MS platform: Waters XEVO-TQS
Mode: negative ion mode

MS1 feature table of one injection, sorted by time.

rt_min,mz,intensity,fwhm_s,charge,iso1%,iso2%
2.70,155.823,6.5e6,11,-,-,-
2.70,164.850,6.3e6,21,-,-,-
2.70,182.456,6.1e6,11,-,-,-
2.70,155.694,6.1e6,8,-,-,-
2.70,170.612,5.9e6,16,-,-,-
2.70,163.121,5.9e6,13,-,-,-
2.70,170.804,5.9e6,11,-,-,-
2.70,134.503,5.8e6,16,-,-,-
2.70,136.808,5.5e6,16,-,-,-
2.70,170.484,5.4e6,8,-,-,-
2.70,170.676,5.4e6,29,-,-,-
2.70,163.185,4.7e6,13,-,-,-
2.70,134.439,4.7e6,11,-,-,-
2.70,137.064,4.5e6,24,-,-,-
2.70,136.616,4.4e6,24,-,-,-
2.70,170.932,4.3e6,37,-,-,-
2.70,283.542,4.3e6,26,-,-,-
2.70,137.000,4.2e6,18,-,-,-
2.70,136.680,3.9e6,16,-,-,-
2.70,170.355,3.6e6,16,-,-,-
2.70,162.225,3.6e6,24,-,-,-
2.70,136.552,3.3e6,16,-,-,-
2.70,132.774,3.3e6,18,-,-,-
2.70,132.646,3.2e6,18,-,-,-
2.70,132.902,3.1e6,26,-,-,-
2.70,132.710,2.8e6,16,-,-,-
2.74,134.887,1.0e7,13,-,-,-
2.74,163.057,9.3e6,13,-,-,-
2.74,134.823,8.9e6,13,-,-,-
2.74,160.560,8.4e6,21,-,-,-
2.74,172.596,8.0e6,13,-,-,-
2.74,135.079,7.8e6,21,-,-,-
2.74,198.205,7.6e6,21,-,-,-
2.74,160.496,7.5e6,21,-,-,-
2.74,160.368,7.2e6,13,-,-,-
2.74,282.902,7.1e6,34,-,-,-
2.74,135.143,7.0e6,11,-,-,-
2.74,164.914,7.0e6,13,-,-,-
2.74,172.852,6.9e6,11,-,-,-
2.74,164.786,6.9e6,21,-,-,-
2.74,164.658,6.8e6,18,-,-,-
2.74,134.695,6.8e6,16,-,-,-
2.74,160.432,6.7e6,16,-,-,-
2.74,183.096,6.6e6,11,-,-,-
2.74,165.042,6.3e6,26,-,-,-
2.74,172.404,6.1e6,8,-,-,-
2.74,172.980,6.0e6,13,-,-,-
2.74,136.936,5.6e6,13,-,-,-
2.74,136.872,5.3e6,18,-,-,-
2.74,164.978,5.3e6,18,-,-,-
2.74,478.211,5.2e6,32,-,-,-
2.74,172.788,5.2e6,24,-,-,-
2.74,160.304,5.1e6,16,-,-,-
2.74,162.289,5.0e6,13,-,-,-
2.74,164.593,4.8e6,11,-,-,-
2.74,156.015,4.8e6,13,-,-,-
2.74,134.567,4.7e6,18,-,-,-
2.74,172.532,4.7e6,29,-,-,-
2.74,172.916,4.5e6,42,-,-,-
2.74,155.566,4.3e6,8,-,-,-
2.74,201.342,4.2e6,24,-,-,-
2.74,173.044,4.2e6,13,-,-,-
2.74,135.207,4.1e6,24,-,-,-
2.74,172.340,3.8e6,13,-,-,-
2.74,170.740,3.7e6,34,-,-,-
2.74,153.838,3.7e6,13,-,-,-
2.74,168.563,3.7e6,42,-,-,-
2.74,172.468,3.7e6,32,-,-,-
2.74,136.744,3.6e6,13,-,-,-
2.74,153.710,3.5e6,16,-,-,-
2.74,173.108,3.5e6,32,-,-,-
2.74,168.755,3.4e6,16,-,-,-
2.74,161.200,3.3e6,26,-,-,-
2.74,132.838,3.3e6,16,-,-,-
2.74,175.093,3.3e6,34,-,-,-
2.74,170.419,3.2e6,37,-,-,-
2.74,154.030,3.1e6,18,-,-,-
2.74,153.966,3.0e6,13,-,-,-
2.74,153.902,3.0e6,16,-,-,-
2.74,174.901,2.9e6,37,-,-,-
2.74,174.709,2.9e6,34,-,-,-
2.74,195.132,2.8e6,18,-,-,-
2.74,136.488,2.6e6,13,-,-,-
2.74,220.036,2.6e6,24,-,-,-
2.74,174.581,2.5e6,47,-,-,-
2.74,158.832,2.5e6,21,-,-,-
2.74,135.655,2.0e6,21,-,-,-
2.79,196.156,1.1e7,24,-,-,-
2.79,199.357,9.3e6,21,-,-,-
2.79,254.862,7.6e6,124,-,-,-
2.79,199.229,6.0e6,21,-,-,-
2.79,254.734,5.4e6,126,-,-,-
2.79,172.724,5.2e6,34,-,-,-
2.79,198.269,4.0e6,24,-,-,-
2.79,174.773,3.7e6,16,-,-,-
2.79,133.223,3.5e6,16,-,-,-
2.79,174.645,3.4e6,34,-,-,-
2.79,133.094,3.2e6,50,-,-,-
2.79,199.165,3.1e6,34,-,-,-
2.79,125.860,3.0e6,45,-,-,-
